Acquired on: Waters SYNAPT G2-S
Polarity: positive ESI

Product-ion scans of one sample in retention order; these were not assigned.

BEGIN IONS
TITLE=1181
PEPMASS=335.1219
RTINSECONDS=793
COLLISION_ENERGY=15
306.280 30
295.172 30
263.110 41
258.965 51
213.109 28
193.078 100
169.076 74
133.075 56
107.057 28
END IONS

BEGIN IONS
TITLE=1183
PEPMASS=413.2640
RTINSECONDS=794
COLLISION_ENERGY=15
413.270 100
404.409 26
396.338 26
390.848 31
371.166 36
371.156 38
351.821 31
345.165 26
341.684 33
327.355 35
318.755 35
303.194 32
298.171 31
296.894 27
282.143 33
161.092 35
151.845 28
125.071 26
END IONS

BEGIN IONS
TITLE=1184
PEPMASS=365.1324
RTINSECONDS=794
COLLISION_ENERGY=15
358.437 42
351.115 32
349.123 27
325.210 50
321.144 32
301.125 32
294.128 100
277.726 66
265.139 37
257.767 45
254.136 26
199.087 24
166.101 84
137.042 26
134.062 26
END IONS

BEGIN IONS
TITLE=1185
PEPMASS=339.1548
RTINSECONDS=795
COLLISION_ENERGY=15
311.172 71
301.227 58
301.083 100
299.090 61
293.169 94
225.096 58
215.128 48
188.145 90
174.086 45
155.072 71
149.950 68
END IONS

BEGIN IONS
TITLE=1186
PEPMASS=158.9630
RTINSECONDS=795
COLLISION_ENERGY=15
146.096 72
146.083 72
143.070 100
130.065 76
128.983 72
122.087 76
END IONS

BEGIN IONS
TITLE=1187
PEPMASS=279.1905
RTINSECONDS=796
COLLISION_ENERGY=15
239.107 22
235.099 36
212.103 24
201.046 100
192.138 41
182.096 26
173.054 24
171.039 19
170.094 38
170.028 24
134.174 64
134.096 38
133.065 32
105.069 21
END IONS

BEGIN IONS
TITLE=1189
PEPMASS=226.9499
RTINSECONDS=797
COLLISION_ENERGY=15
222.782 62
214.113 55
213.035 51
209.822 56
190.179 40
189.110 62
187.968 44
182.928 42
179.968 55
170.094 53
148.088 100
137.045 40
129.859 39
127.987 47
124.968 73
119.109 43
115.883 57
105.003 48
END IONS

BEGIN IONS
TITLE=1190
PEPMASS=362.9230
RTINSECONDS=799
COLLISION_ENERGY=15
347.161 59
323.109 53
321.140 88
297.058 41
255.083 94
198.097 100
195.118 68
191.027 56
158.963 49
END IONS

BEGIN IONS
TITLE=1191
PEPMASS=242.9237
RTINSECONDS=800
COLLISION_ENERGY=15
225.078 74
222.119 60
216.137 100
215.165 70
210.074 74
199.097 35
172.111 58
172.097 58
161.106 44
153.059 47
147.093 53
144.080 91
130.067 42
121.089 37
118.050 41
END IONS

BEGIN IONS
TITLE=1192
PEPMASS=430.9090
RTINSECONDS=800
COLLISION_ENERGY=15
429.312 3
400.982 4
360.155 4
344.180 3
329.146 3
320.233 13
317.255 3
274.117 3
250.109 4
233.114 3
226.956 4
226.949 16
216.128 5
200.993 6
160.089 4
158.965 100
151.097 5
END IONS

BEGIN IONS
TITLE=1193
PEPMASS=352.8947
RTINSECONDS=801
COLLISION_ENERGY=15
237.096 13
232.109 9
231.140 32
231.124 22
231.118 21
230.213 8
230.139 100
215.097 17
215.089 23
213.118 7
202.113 7
149.070 8
147.091 7
147.078 14
143.061 7
133.073 10
107.057 7
103.075 12
END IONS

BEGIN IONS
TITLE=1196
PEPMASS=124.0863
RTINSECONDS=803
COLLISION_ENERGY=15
124.088 76
103.732 100
END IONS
